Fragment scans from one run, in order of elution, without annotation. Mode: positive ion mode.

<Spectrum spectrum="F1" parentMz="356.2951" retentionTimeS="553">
<moz>99.0229 133.0705 149.0701 160.0083 165.0959 175.1024 185.1388 197.0230 351.2947</moz>
<abundance>0.38 1.00 0.42 0.37 0.36 0.42 0.37 0.33 0.59</abundance>
</Spectrum>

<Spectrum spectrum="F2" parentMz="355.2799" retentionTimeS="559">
<moz>95.0171 109.0350 117.0375 119.0534 125.0228 133.0709 149.0635 155.0737 162.0476 168.1018 176.0640 184.0985 185.0737 210.1521 228.1214 228.9685 283.0295 308.1321 355.2813</moz>
<abundance>0.03 0.06 0.06 0.11 0.03 0.04 0.03 0.04 0.04 0.05 0.03 0.03 0.03 0.03 0.03 0.03 0.03 0.03 1.00</abundance>
</Spectrum>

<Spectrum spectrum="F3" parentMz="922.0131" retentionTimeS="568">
<moz>167.0584 210.0370 223.0624 259.1193 299.0650 355.0684 356.0703 359.0320 360.0317 371.0935 373.0825 430.0916 445.1182 577.2879 587.5632 789.9914 922.0140</moz>
<abundance>0.05 0.05 0.04 0.05 0.06 0.09 0.07 0.06 0.06 0.06 0.11 0.06 0.08 0.09 0.05 0.07 1.00</abundance>
</Spectrum>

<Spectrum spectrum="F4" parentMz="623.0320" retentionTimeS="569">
<moz>125.9927 245.9370 289.9418 291.9391 331.9521 333.9502 351.9603 353.9553 373.9648 393.9702 395.9639 413.9764 415.9734 416.9569 455.9866 457.9845 475.9919 477.9880 540.0054 541.0076 558.0144 623.0311</moz>
<abundance>0.04 0.05 0.08 0.04 0.14 0.04 0.08 0.06 0.04 0.24 0.05 0.16 0.12 0.04 0.17 0.06 0.29 0.37 1.00 0.11 0.27 0.81</abundance>
</Spectrum>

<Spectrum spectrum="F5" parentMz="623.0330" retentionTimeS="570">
<moz>269.9349 287.9482 289.9422 329.9555 331.9552 333.9453 351.9584 353.9552 373.9626 393.9691 395.9653 413.9748 415.9731 455.9858 457.9812 475.9943 477.9882 478.9860 540.0074 541.0078 558.0173 623.0331</moz>
<abundance>0.04 0.05 0.05 0.04 0.10 0.04 0.11 0.04 0.05 0.23 0.04 0.16 0.15 0.19 0.06 0.25 0.35 0.04 1.00 0.12 0.32 0.88</abundance>
</Spectrum>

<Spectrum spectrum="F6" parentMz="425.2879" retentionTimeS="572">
<moz>95.0484 115.0769 189.0108 212.0778 224.1275 239.2058 264.0940 301.1425 315.1231 357.1612 382.1579 386.1181 407.3132 423.2462 425.2891</moz>
<abundance>0.05 0.04 0.08 0.04 0.05 0.04 0.05 0.07 0.05 0.05 0.04 0.04 0.04 0.07 1.00</abundance>
</Spectrum>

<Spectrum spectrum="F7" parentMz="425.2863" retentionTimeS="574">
<moz>117.0938 125.1086 154.0078 178.0591 180.1043 235.1289 257.1264 282.2539 295.1571 324.3230 335.1894 425.2871</moz>
<abundance>0.02 0.02 0.03 0.03 0.02 0.02 0.02 0.02 0.02 0.03 0.02 1.00</abundance>
</Spectrum>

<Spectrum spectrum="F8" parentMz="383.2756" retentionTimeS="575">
<moz>121.0672 126.0865 149.0926 164.1479 176.0646 180.1056 188.1096 206.1185 234.1134 235.1152 236.1283 263.1707 265.1459 279.1670 291.1688 292.1814 293.1842 336.2287 337.2274 348.2388 381.2863 383.2744</moz>
<abundance>0.06 0.07 0.05 0.05 0.06 0.12 0.06 0.11 0.26 0.12 0.07 0.06 0.08 0.07 0.31 0.07 0.08 0.46 0.12 0.07 0.43 1.00</abundance>
</Spectrum>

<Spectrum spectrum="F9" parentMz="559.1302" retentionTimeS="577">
<moz>223.0632 224.0651 225.0423 225.0591 226.0450 227.0378 285.0097 286.0067 287.0071 288.0127 299.0625 300.0610 301.0574 302.0627 304.0172 305.0192 355.0689 356.0683 357.0656 358.0667 359.0705 559.1299</moz>
<abundance>0.06 0.02 0.05 0.06 0.02 0.06 0.02 0.02 0.05 0.02 0.06 0.05 0.08 0.03 0.01 0.02 0.03 0.03 0.08 0.04 0.02 1.00</abundance>
</Spectrum>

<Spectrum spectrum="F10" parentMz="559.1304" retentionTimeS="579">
<moz>223.0623 224.0623 225.0452 226.0462 227.0400 228.0432 285.0098 286.0089 287.0065 299.0602 300.0625 301.0595 302.0586 303.0203 305.0152 355.0686 356.0680 357.0677 358.0688 359.0615 373.0962 559.1303</moz>
<abundance>0.05 0.03 0.08 0.04 0.07 0.02 0.03 0.04 0.04 0.05 0.04 0.08 0.02 0.02 0.02 0.03 0.02 0.08 0.04 0.01 0.01 1.00</abundance>
</Spectrum>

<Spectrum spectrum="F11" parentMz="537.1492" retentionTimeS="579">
<moz>167.0557 223.0642 224.0666 225.0424 226.0415 227.0442 266.9996 281.0541 281.2942 282.2782 285.0089 286.0102 287.0064 299.0612 300.0602 301.0603 303.0208 355.0697 356.0694 357.0673 371.1013 373.0811</moz>
<abundance>0.18 0.64 0.14 1.00 0.15 0.07 0.15 0.11 0.09 0.33 0.92 0.20 0.19 0.84 0.27 0.18 0.28 0.79 0.32 0.20 0.11 0.13</abundance>
</Spectrum>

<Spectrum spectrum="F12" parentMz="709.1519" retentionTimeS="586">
<moz>181.1406 183.0895 223.0618 225.0501 227.0240 251.0310 299.0681 300.0600 301.0613 315.1107 322.1364 342.0510 343.0446 355.0738 356.0694 357.0642 358.0667 362.0215 368.1280 438.2025 444.0396 709.1502</moz>
<abundance>0.03 0.03 0.08 0.03 0.03 0.03 0.14 0.03 0.07 0.04 0.04 0.03 0.03 0.04 0.07 0.04 0.05 0.05 0.03 0.03 0.04 1.00</abundance>
</Spectrum>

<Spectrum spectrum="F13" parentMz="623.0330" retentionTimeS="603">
<moz>289.9449 311.9438 331.9567 333.9446 351.9551 353.9549 373.9625 391.9779 393.9697 413.9795 415.9703 455.9872 457.9829 475.9938 477.9902 478.9857 540.0062 541.0080 558.0158 559.0189 602.0142 623.0333</moz>
<abundance>0.07 0.04 0.11 0.04 0.09 0.06 0.04 0.03 0.23 0.14 0.15 0.21 0.07 0.22 0.40 0.04 1.00 0.19 0.29 0.03 0.05 0.92</abundance>
</Spectrum>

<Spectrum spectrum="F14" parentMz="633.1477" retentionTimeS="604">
<moz>223.0646 224.0634 225.0559 226.0439 227.0411 285.0075 286.0006 287.0055 299.0608 300.0604 301.0580 302.0654 355.0692 356.0649 357.0659 358.0686 359.0312 360.0292 361.0290 373.0940 374.0926 633.1513</moz>
<abundance>0.09 0.03 0.06 0.04 0.03 0.06 0.03 0.04 0.09 0.06 0.12 0.03 0.11 0.06 0.17 0.06 0.03 0.03 0.05 0.04 0.04 1.00</abundance>
</Spectrum>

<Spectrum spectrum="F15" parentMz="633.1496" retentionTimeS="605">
<moz>223.0634 224.0648 225.0522 226.0444 227.0405 285.0090 286.0070 287.0067 299.0634 300.0615 301.0588 302.0587 305.0182 355.0675 356.0696 357.0672 358.0662 359.0270 360.0271 361.0270 373.1014 633.1508</moz>
<abundance>0.11 0.04 0.05 0.04 0.03 0.06 0.03 0.05 0.07 0.07 0.08 0.03 0.03 0.09 0.10 0.17 0.05 0.03 0.03 0.05 0.03 1.00</abundance>
</Spectrum>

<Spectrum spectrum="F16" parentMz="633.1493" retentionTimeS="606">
<moz>167.0555 223.0647 224.0645 225.0450 226.0451 227.0416 285.0101 286.0093 287.0068 299.0604 300.0620 301.0598 302.0592 355.0687 356.0713 357.0665 358.0672 359.0280 360.0253 361.0258 373.0960 633.1490</moz>
<abundance>0.03 0.08 0.05 0.07 0.03 0.03 0.06 0.03 0.07 0.08 0.06 0.10 0.02 0.08 0.09 0.16 0.06 0.03 0.03 0.05 0.03 1.00</abundance>
</Spectrum>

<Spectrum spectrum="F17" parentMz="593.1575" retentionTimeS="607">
<moz>149.0465 167.0561 239.0947 240.0941 266.9984 281.0503 283.0248 285.0077 286.0096 299.0592 300.0602 303.0207 304.0136 310.3093 344.9687 355.0697 356.0768 357.0678 415.0378 418.9983 419.9950 420.9923</moz>
<abundance>0.14 0.53 0.65 0.17 0.18 0.14 0.12 0.84 0.18 0.86 0.16 0.41 0.11 0.31 0.14 1.00 0.18 0.15 0.12 0.21 0.23 0.13</abundance>
</Spectrum>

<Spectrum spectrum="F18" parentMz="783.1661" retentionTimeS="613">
<moz>124.0896 223.0608 225.0423 225.0596 286.0054 299.0647 300.0610 355.0631 356.0695 357.0662 359.0294 375.1013 429.0859 431.0920 495.2637 551.3273 552.3326 607.3940 608.3914 663.4556 669.5360 783.1696</moz>
<abundance>0.13 0.14 0.04 0.04 0.06 0.05 0.13 0.08 0.10 0.12 0.06 0.04 0.06 0.05 0.11 0.16 0.08 0.08 0.05 0.04 0.04 1.00</abundance>
</Spectrum>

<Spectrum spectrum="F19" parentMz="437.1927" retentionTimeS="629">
<moz>174.9734 176.9621 183.0186 188.0043 234.1128 249.1151 267.0148 303.1241 389.1854 391.1736 393.1656 434.2922 435.1558 437.1911</moz>
<abundance>0.08 0.06 0.09 0.06 0.06 0.07 0.06 0.12 0.10 0.06 0.05 0.06 0.06 1.00</abundance>
</Spectrum>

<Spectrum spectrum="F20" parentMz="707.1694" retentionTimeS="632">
<moz>167.0559 223.0627 224.0626 225.0453 226.0472 285.0096 287.0044 299.0615 300.0622 301.0571 355.0693 356.0697 357.0666 358.0691 359.0285 360.0280 361.0233 371.1013 372.1030 373.0941 431.0809 707.1673</moz>
<abundance>0.03 0.09 0.03 0.04 0.03 0.05 0.03 0.07 0.04 0.05 0.10 0.07 0.11 0.03 0.07 0.05 0.06 0.02 0.03 0.04 0.03 1.00</abundance>
</Spectrum>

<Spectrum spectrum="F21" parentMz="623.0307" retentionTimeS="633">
<moz>265.9452 269.9409 289.9434 291.9418 329.9552 331.9499 333.9482 351.9553 373.9569 393.9699 395.9677 413.9743 415.9698 455.9883 457.9764 475.9910 477.9888 478.9852 540.0042 541.0067 558.0144 623.0319</moz>
<abundance>0.04 0.04 0.09 0.04 0.08 0.09 0.06 0.07 0.06 0.22 0.05 0.11 0.13 0.21 0.07 0.18 0.28 0.08 0.95 0.13 0.28 1.00</abundance>
</Spectrum>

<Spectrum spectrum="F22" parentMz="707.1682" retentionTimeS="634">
<moz>167.0554 223.0634 224.0637 225.0462 285.0089 286.0097 287.0067 299.0621 300.0620 301.0603 355.0690 356.0696 357.0670 358.0670 359.0284 360.0288 361.0264 362.0260 372.0993 373.0941 431.0875 707.1682</moz>
<abundance>0.03 0.07 0.03 0.04 0.04 0.02 0.03 0.08 0.05 0.06 0.08 0.09 0.12 0.04 0.05 0.04 0.06 0.02 0.02 0.03 0.03 1.00</abundance>
</Spectrum>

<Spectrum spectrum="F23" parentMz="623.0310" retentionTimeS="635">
<moz>245.9344 269.9348 287.9481 290.9275 291.9343 331.9534 333.9454 351.9554 353.9565 373.9587 393.9720 413.9737 415.9732 455.9867 457.9789 475.9951 477.9908 478.9885 540.0027 541.0098 558.0143 623.0295</moz>
<abundance>0.05 0.07 0.05 0.08 0.06 0.10 0.07 0.07 0.08 0.07 0.27 0.16 0.10 0.31 0.08 0.24 0.47 0.08 1.00 0.11 0.43 0.99</abundance>
</Spectrum>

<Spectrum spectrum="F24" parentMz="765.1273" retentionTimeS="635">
<moz>167.0550 355.0620 467.0993 707.1676 708.0874 708.1705 709.1664 710.1690 711.1639</moz>
<abundance>0.02 0.02 0.04 1.00 0.03 0.59 0.53 0.17 0.04</abundance>
</Spectrum>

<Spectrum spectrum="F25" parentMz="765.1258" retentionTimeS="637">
<moz>167.0534 223.0680 225.0384 252.0389 281.0474 295.0567 356.0748 360.0323 372.1085 413.2672 418.9855 419.9983 420.9932 437.1875 623.3371 707.0327 707.1699 708.1680 709.0575 709.1683 710.1631 711.1613</moz>
<abundance>0.06 0.06 0.05 0.05 0.07 0.06 0.05 0.05 0.05 0.07 0.06 0.05 0.06 0.06 0.06 0.05 1.00 0.70 0.05 0.68 0.17 0.05</abundance>
</Spectrum>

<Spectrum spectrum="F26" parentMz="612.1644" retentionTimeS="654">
<moz>207.0316 223.0645 224.0643 225.0424 226.0444 227.0371 281.0529 282.0513 283.0254 285.0098 286.0090 297.0813 299.0618 300.0626 301.0620 303.0178 304.0243 355.0677 356.0711 357.0657 373.0803 374.0678</moz>
<abundance>0.06 0.58 0.17 0.67 0.12 0.11 0.12 0.05 0.05 0.16 0.10 0.04 1.00 0.32 0.18 0.05 0.04 0.65 0.16 0.11 0.09 0.04</abundance>
</Spectrum>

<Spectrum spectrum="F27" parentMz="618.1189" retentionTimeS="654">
<moz>135.0031 224.0643 225.0489 227.0419 290.9277 299.0619 300.0641 301.0579 302.0564 393.9742 413.9774 415.9649 455.9863 475.9997 477.9933 540.0114 558.0055 559.5178 560.5085 615.5823 616.5769 618.1180</moz>
<abundance>0.06 0.11 0.10 0.13 0.07 0.08 0.15 0.12 0.07 0.16 0.06 0.06 0.12 0.08 0.23 0.44 0.20 0.43 0.12 0.28 0.20 1.00</abundance>
</Spectrum>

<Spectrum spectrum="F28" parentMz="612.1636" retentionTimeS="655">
<moz>167.0561 223.0632 224.0659 225.0436 226.0462 227.0171 227.0391 281.0540 282.0474 283.0353 285.0116 286.0055 297.0809 298.0799 299.0606 300.0598 301.0574 303.0219 355.0701 356.0710 357.0685 373.0788</moz>
<abundance>0.05 0.69 0.17 0.73 0.12 0.04 0.05 0.13 0.05 0.05 0.17 0.04 0.13 0.04 1.00 0.30 0.13 0.05 0.44 0.21 0.10 0.05</abundance>
</Spectrum>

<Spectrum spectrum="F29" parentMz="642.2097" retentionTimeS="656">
<moz>167.0577 223.0623 225.0398 237.0784 238.0768 239.0701 239.0936 281.0517 283.0477 285.0099 286.0086 299.0611 300.0606 301.0657 303.0145 355.0668 356.0714 357.0612 359.0276 371.1049 373.1140 437.1883</moz>
<abundance>0.20 0.36 0.20 1.00 0.15 0.16 0.14 0.10 0.10 0.33 0.09 0.48 0.28 0.10 0.11 0.67 0.19 0.15 0.59 0.24 0.10 0.11</abundance>
</Spectrum>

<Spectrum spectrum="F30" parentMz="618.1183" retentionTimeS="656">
<moz>125.9877 223.0670 299.0264 299.0674 300.0619 301.0602 331.9490 351.9569 357.0717 358.0433 393.9697 413.9759 415.9746 477.9865 540.0052 558.0208 559.5127 560.5130 615.4448 615.5781 616.5842 618.1147</moz>
<abundance>0.07 0.11 0.09 0.10 0.21 0.09 0.09 0.07 0.09 0.08 0.13 0.11 0.20 0.29 0.71 0.21 0.31 0.26 0.12 0.56 0.37 1.00</abundance>
</Spectrum>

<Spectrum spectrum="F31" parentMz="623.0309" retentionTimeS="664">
<moz>125.9935 289.9383 291.9379 331.9525 351.9640 353.9549 373.9755 391.9732 393.9652 413.9699 416.9481 435.9868 455.9874 457.9825 475.9887 477.9870 539.9386 540.0058 541.0141 558.0220 559.0154 623.0328</moz>
<abundance>0.10 0.08 0.08 0.09 0.08 0.09 0.09 0.07 0.14 0.10 0.09 0.07 0.16 0.09 0.18 0.46 0.07 0.85 0.12 0.36 0.07 1.00</abundance>
</Spectrum>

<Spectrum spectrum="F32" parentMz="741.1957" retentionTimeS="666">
<moz>149.0442 167.0564 168.0558 169.0556 225.0441 226.0459 239.0951 240.0956 281.0510 285.0098 299.0615 300.0620 301.0604 303.0125 344.9759 355.0682 359.0277 360.0278 361.0228 415.0328 416.0406 429.0885</moz>
<abundance>0.09 0.45 0.09 0.06 0.30 0.06 0.33 0.10 0.12 0.09 1.00 0.24 0.13 0.05 0.14 0.22 0.48 0.17 0.06 0.20 0.08 0.10</abundance>
</Spectrum>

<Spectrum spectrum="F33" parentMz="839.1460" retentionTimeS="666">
<moz>359.0580 467.0966 541.1248 781.0975 781.1881 782.1885 783.0881 783.1847 784.1816 785.1785</moz>
<abundance>0.02 0.03 0.03 0.04 1.00 0.63 0.02 0.45 0.18 0.05</abundance>
</Spectrum>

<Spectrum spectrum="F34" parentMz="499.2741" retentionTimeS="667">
<moz>95.0896 177.1458 280.0566 398.1353 499.2755</moz>
<abundance>0.03 0.04 0.04 0.03 1.00</abundance>
</Spectrum>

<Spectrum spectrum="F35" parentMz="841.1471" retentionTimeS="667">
<moz>224.0688 359.0546 467.0997 542.1354 543.1287 781.1099 781.1887 782.0679 782.1889 783.1883 784.1874 785.1888 786.1958 841.1558</moz>
<abundance>0.02 0.04 0.02 0.02 0.02 0.05 1.00 0.03 0.79 0.57 0.27 0.13 0.03 0.07</abundance>
</Spectrum>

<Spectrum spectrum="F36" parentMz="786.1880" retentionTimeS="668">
<moz>782.1893 783.1868 784.1857 786.1839</moz>
<abundance>0.42 1.00 0.73 0.15</abundance>
</Spectrum>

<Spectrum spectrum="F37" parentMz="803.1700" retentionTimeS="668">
<moz>211.0161 285.0379 299.0601 308.0385 355.0829 356.0714 359.0551 360.0233 360.0563 361.0576 362.0486 467.0989 468.1025 469.0949 470.1037 541.1202 542.1211 543.1124 544.1202 615.1413 616.1338 617.1347</moz>
<abundance>0.10 0.46 0.07 0.05 0.05 0.05 0.83 0.06 0.17 0.12 0.07 1.00 0.26 0.28 0.05 0.97 0.49 0.32 0.07 0.06 0.06 0.07</abundance>
</Spectrum>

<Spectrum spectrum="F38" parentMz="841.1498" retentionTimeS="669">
<moz>126.0588 172.0373 200.9884 259.9599 297.1312 355.0675 359.0619 476.9992 563.0873 781.1875 781.4396 782.1872 783.1888 783.7402 784.1931 785.1930 786.0959 786.1917 804.1473 841.1536</moz>
<abundance>0.05 0.05 0.04 0.05 0.04 0.05 0.14 0.05 0.05 1.00 0.05 0.85 0.71 0.07 0.36 0.16 0.05 0.11 0.05 0.27</abundance>
</Spectrum>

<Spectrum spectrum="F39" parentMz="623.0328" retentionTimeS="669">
<moz>197.0418 204.9712 245.9349 274.9359 289.9414 290.9358 310.9902 331.9604 351.9603 354.9463 393.9691 413.9762 415.9777 416.9542 455.9882 457.9894 475.9958 477.9857 540.0078 541.0056 558.0156 623.0325</moz>
<abundance>0.09 0.11 0.08 0.09 0.10 0.09 0.10 0.08 0.08 0.09 0.31 0.14 0.08 0.11 0.32 0.10 0.50 0.41 1.00 0.15 0.51 0.94</abundance>
</Spectrum>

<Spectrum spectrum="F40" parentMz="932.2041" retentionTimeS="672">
<moz>177.0707 238.0788 355.0702 360.0761 429.0885 887.9884 932.2047</moz>
<abundance>0.06 0.06 0.18 0.07 0.10 0.06 1.00</abundance>
</Spectrum>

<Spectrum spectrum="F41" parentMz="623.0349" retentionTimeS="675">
<moz>135.0039 289.9488 291.9368 292.9354 331.9536 333.9461 334.9357 351.9546 353.9535 393.9696 413.9741 415.9779 455.9924 457.9729 475.9973 477.9882 478.9919 540.0040 541.0109 558.0158 559.0114 623.0358</moz>
<abundance>0.08 0.09 0.08 0.14 0.09 0.08 0.08 0.07 0.09 0.20 0.25 0.10 0.28 0.08 0.24 0.44 0.10 1.00 0.15 0.37 0.10 0.95</abundance>
</Spectrum>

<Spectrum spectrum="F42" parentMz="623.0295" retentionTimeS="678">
<moz>125.9970 132.9872 289.9459 292.9195 331.9480 332.9324 351.9607 373.9615 391.9815 393.9682 413.9767 414.9596 415.9643 455.9867 475.9921 477.9886 478.9682 478.9939 540.0032 541.0037 558.0154 623.0326</moz>
<abundance>0.06 0.07 0.11 0.11 0.15 0.09 0.07 0.10 0.07 0.22 0.18 0.06 0.09 0.11 0.17 0.38 0.08 0.07 1.00 0.11 0.27 0.65</abundance>
</Spectrum>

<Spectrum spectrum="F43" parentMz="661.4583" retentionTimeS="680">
<moz>109.1035 119.0889 195.0950 222.9754 251.0326 346.0951 353.2360 383.2399 384.2585 405.2257 467.3697 468.2821 468.3656 489.3629 490.3539 495.2599 591.5146 659.4380 661.4636</moz>
<abundance>0.05 0.07 0.12 0.04 0.04 0.04 0.04 0.08 0.04 0.16 0.07 0.04 0.05 0.20 0.07 0.07 0.05 0.07 1.00</abundance>
</Spectrum>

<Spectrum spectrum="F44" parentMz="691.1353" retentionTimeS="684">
<moz>223.0625 224.0653 225.0422 225.0633 227.0395 228.0416 283.0386 297.0817 299.0629 300.0633 301.0627 355.0675 356.0751 357.0663 359.0250 373.0792 375.0754 559.5199 687.4935 688.4913 689.4656 691.1374</moz>
<abundance>0.08 0.03 0.04 0.09 0.02 0.03 0.02 0.03 0.08 0.08 0.06 0.04 0.04 0.06 0.02 0.02 0.03 0.02 0.04 0.02 0.02 1.00</abundance>
</Spectrum>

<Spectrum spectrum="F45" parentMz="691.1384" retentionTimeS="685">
<moz>223.0640 224.0657 225.0497 226.0427 227.0413 283.0479 285.0075 287.0072 297.0816 299.0634 300.0629 301.0623 302.0566 355.0641 356.0715 357.0634 358.0638 359.0222 431.0798 687.4749 688.4996 691.1400</moz>
<abundance>0.07 0.01 0.06 0.02 0.03 0.01 0.02 0.03 0.01 0.07 0.06 0.07 0.01 0.02 0.04 0.07 0.03 0.01 0.01 0.02 0.01 1.00</abundance>
</Spectrum>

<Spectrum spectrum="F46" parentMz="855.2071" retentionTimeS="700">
<moz>167.0602 223.0651 224.0596 225.0458 284.9828 285.0136 299.0620 300.0709 301.0611 355.0682 356.0649 357.0702 358.0720 359.0690 360.0311 361.0229 371.0983 373.0962 375.0719 430.0861 853.1735 855.2059</moz>
<abundance>0.02 0.03 0.02 0.02 0.02 0.03 0.07 0.02 0.06 0.08 0.07 0.08 0.03 0.02 0.04 0.04 0.05 0.04 0.03 0.03 0.02 1.00</abundance>
</Spectrum>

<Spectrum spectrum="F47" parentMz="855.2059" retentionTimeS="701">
<moz>167.0555 223.0625 224.0632 285.0097 299.0617 300.0600 301.0596 355.0688 356.0689 357.0662 358.0634 359.0278 360.0265 361.0255 371.1007 372.1019 373.0897 374.0874 429.0848 430.0894 431.0877 855.2059</moz>
<abundance>0.03 0.06 0.02 0.03 0.08 0.04 0.04 0.12 0.09 0.09 0.03 0.06 0.05 0.04 0.03 0.03 0.03 0.02 0.02 0.02 0.02 1.00</abundance>
</Spectrum>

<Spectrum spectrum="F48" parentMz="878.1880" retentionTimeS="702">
<moz>137.0003 211.0212 285.0371 356.0701 359.0038 359.0553 360.0587 361.0560 433.0765 434.0758 435.0730 467.1019 468.1003 469.0973 541.1191 542.1176 543.1171 544.1207 545.1199 615.1394 616.1454 617.1390</moz>
<abundance>0.04 0.04 0.09 0.04 0.04 0.29 0.11 0.05 0.36 0.16 0.07 0.36 0.23 0.14 1.00 0.52 0.45 0.14 0.04 0.09 0.06 0.05</abundance>
</Spectrum>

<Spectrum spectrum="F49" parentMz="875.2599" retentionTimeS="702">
<moz>136.9972 211.0184 239.0921 285.0352 355.0616 356.0641 359.0529 360.0621 361.0570 433.0739 434.0819 467.0986 468.1030 541.0301 541.1182 542.1192 543.1143 544.1219 615.1458 616.1523 872.1874 873.1668</moz>
<abundance>0.03 0.05 0.02 0.05 0.05 0.03 0.26 0.04 0.04 0.30 0.07 0.33 0.12 0.03 1.00 0.37 0.17 0.03 0.12 0.05 0.04 0.03</abundance>
</Spectrum>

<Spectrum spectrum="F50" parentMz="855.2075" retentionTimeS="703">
<moz>167.0550 223.0634 225.0568 285.0094 286.0088 299.0618 300.0599 301.0581 355.0701 356.0703 357.0661 358.0684 359.0269 360.0259 361.0255 371.1001 372.1004 373.0950 429.0851 430.0863 431.0864 855.2064</moz>
<abundance>0.03 0.05 0.02 0.03 0.02 0.08 0.04 0.03 0.12 0.11 0.09 0.04 0.06 0.04 0.04 0.03 0.03 0.04 0.03 0.02 0.03 1.00</abundance>
</Spectrum>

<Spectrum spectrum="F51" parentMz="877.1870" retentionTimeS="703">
<moz>167.0556 211.0197 285.0292 299.0602 355.0703 359.0550 360.0524 361.0628 433.0753 434.0756 435.0705 467.1005 468.0982 469.0991 470.0923 541.1180 542.1184 543.1168 544.1183 615.1331 616.1366 617.1376</moz>
<abundance>0.03 0.09 0.02 0.02 0.06 0.29 0.10 0.05 0.31 0.08 0.05 0.40 0.17 0.08 0.03 1.00 0.50 0.27 0.07 0.07 0.08 0.07</abundance>
</Spectrum>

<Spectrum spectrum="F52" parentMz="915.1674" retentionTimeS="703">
<moz>135.0245 167.0586 301.0611 540.2562 541.1254 592.0544 855.2050 856.2077 857.1170 857.2145 858.1168 858.2028 859.2086 860.2062 861.1985 915.1637</moz>
<abundance>0.03 0.05 0.03 0.03 0.03 0.03 1.00 0.62 0.10 0.76 0.06 0.29 0.25 0.11 0.04 0.12</abundance>
</Spectrum>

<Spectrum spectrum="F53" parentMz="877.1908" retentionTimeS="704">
<moz>136.9987 211.0208 285.0360 299.0594 359.0549 360.0567 361.0568 433.0771 434.0773 435.0732 436.0747 467.1037 468.1046 469.1022 470.1073 541.1204 542.1206 543.1187 544.1158 615.1364 616.1341 617.1346</moz>
<abundance>0.03 0.06 0.07 0.02 0.29 0.07 0.06 0.37 0.11 0.07 0.03 0.35 0.13 0.09 0.02 1.00 0.45 0.26 0.08 0.11 0.07 0.04</abundance>
</Spectrum>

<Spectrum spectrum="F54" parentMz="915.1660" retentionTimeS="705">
<moz>101.0775 357.0731 359.0320 541.1186 855.1235 855.2079 856.1043 856.2079 856.3926 857.1205 857.2123 858.2117 859.1534 859.1994 860.1935 915.1704</moz>
<abundance>0.06 0.03 0.03 0.05 0.05 1.00 0.04 0.72 0.03 0.03 0.61 0.31 0.05 0.12 0.07 0.09</abundance>
</Spectrum>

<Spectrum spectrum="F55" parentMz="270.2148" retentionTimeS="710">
<moz>98.0640 112.0755 126.0923 140.1060 141.0880 155.0694 159.0963 162.0936 167.0695 167.1198 168.1015 169.0867 207.1461 224.1272 225.1605 226.1167 226.1430 226.2616 227.1453</moz>
<abundance>0.08 0.06 0.09 0.08 0.06 0.05 0.05 0.05 0.06 0.16 0.30 0.08 0.14 0.10 1.00 0.06 0.34 0.07 0.08</abundance>
</Spectrum>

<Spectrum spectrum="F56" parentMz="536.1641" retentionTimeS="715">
<moz>135.0042 149.0422 167.0550 168.0541 223.0661 225.0432 239.0967 281.0535 282.2764 283.0245 299.0228 299.0596 299.3019 300.0610 301.0551 344.9746 345.9743 359.0275 360.0276 415.0382 416.0289 417.0336</moz>
<abundance>0.05 0.06 0.30 0.10 0.05 0.11 0.20 0.17 0.11 0.07 0.07 1.00 0.05 0.35 0.11 0.25 0.05 0.08 0.06 0.19 0.08 0.05</abundance>
</Spectrum>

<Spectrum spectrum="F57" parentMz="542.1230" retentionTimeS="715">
<moz>103.1204 133.0253 169.0520 176.0672 183.0455 233.0192 241.0939 257.2660 299.0659 300.0537 301.0569 302.0609 345.9854 346.9737 347.9738 499.2790 542.1197</moz>
<abundance>0.05 0.05 0.07 0.07 0.06 0.07 0.06 0.06 0.06 0.07 0.11 0.18 0.07 0.07 0.05 0.14 1.00</abundance>
</Spectrum>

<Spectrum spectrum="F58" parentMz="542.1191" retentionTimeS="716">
<moz>167.0555 168.0526 169.0512 225.0515 226.0426 227.0510 267.0036 282.2854 284.0285 286.0475 299.0641 300.0613 301.0589 302.0661 303.0539 311.2986 319.0884 347.9818 363.0255 417.0338 419.0330 542.1181</moz>
<abundance>0.04 0.02 0.02 0.02 0.02 0.02 0.02 0.02 0.02 0.02 0.04 0.03 0.09 0.04 0.03 0.02 0.01 0.01 0.02 0.04 0.03 1.00</abundance>
</Spectrum>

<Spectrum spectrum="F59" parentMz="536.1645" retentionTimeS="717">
<moz>149.0464 167.0560 168.0568 223.0647 225.0439 239.0951 281.0512 282.0510 282.2792 283.0323 299.0606 300.0612 301.0577 344.9747 345.9771 346.9724 359.0248 360.0289 361.0306 415.0330 416.0385 417.0351</moz>
<abundance>0.06 0.37 0.05 0.07 0.10 0.09 0.11 0.03 0.03 0.04 1.00 0.25 0.09 0.20 0.06 0.03 0.11 0.03 0.03 0.10 0.05 0.03</abundance>
</Spectrum>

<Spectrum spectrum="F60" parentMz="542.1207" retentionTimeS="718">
<moz>131.0083 167.0568 169.0523 211.0270 225.0426 227.0341 234.1939 256.2621 282.0445 283.2675 299.0674 300.0629 301.0573 302.0595 303.0517 346.9808 348.9785 362.0225 418.0242 419.0299 499.2458 542.1192</moz>
<abundance>0.02 0.07 0.03 0.02 0.02 0.03 0.02 0.03 0.02 0.02 0.03 0.03 0.08 0.04 0.02 0.03 0.03 0.02 0.03 0.02 0.02 1.00</abundance>
</Spectrum>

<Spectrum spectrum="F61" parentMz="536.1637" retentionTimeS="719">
<moz>147.0645 149.0445 167.0553 168.0558 223.0634 225.0434 239.0944 240.0970 281.0515 282.0483 282.2785 283.0284 299.0605 300.0608 301.0589 341.0167 344.9747 345.9783 346.9721 359.0275 360.0285 415.0346</moz>
<abundance>0.04 0.06 0.47 0.06 0.04 0.12 0.15 0.04 0.13 0.04 0.04 0.06 1.00 0.29 0.15 0.03 0.19 0.05 0.04 0.09 0.05 0.13</abundance>
</Spectrum>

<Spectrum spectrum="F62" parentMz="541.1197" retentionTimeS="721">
<moz>135.0065 149.0544 167.0558 168.0576 225.0372 227.0395 239.0929 240.0937 241.0921 281.0483 283.0430 299.0594 300.0272 300.0650 301.0581 302.0648 345.9712 346.9729 361.0194 392.9909 499.2714 541.1202</moz>
<abundance>0.02 0.02 0.07 0.03 0.02 0.02 0.02 0.02 0.03 0.02 0.03 0.07 0.02 0.07 0.17 0.05 0.02 0.03 0.02 0.02 0.03 1.00</abundance>
</Spectrum>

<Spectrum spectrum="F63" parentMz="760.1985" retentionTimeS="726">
<moz>223.0634 224.0635 225.0433 227.0390 281.0542 285.0119 286.0147 297.0858 299.0599 300.0609 301.0571 303.0255 355.0679 356.0677 357.0656 359.0252 360.0280 371.1009 372.1016 373.0809 374.0813 429.0877</moz>
<abundance>0.77 0.14 0.36 0.06 0.14 0.26 0.09 0.17 1.00 0.22 0.14 0.14 0.93 0.35 0.17 0.37 0.08 0.38 0.13 0.12 0.14 0.27</abundance>
</Spectrum>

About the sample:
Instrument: maXis
Method: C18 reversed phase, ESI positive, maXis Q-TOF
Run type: blank
Dataset: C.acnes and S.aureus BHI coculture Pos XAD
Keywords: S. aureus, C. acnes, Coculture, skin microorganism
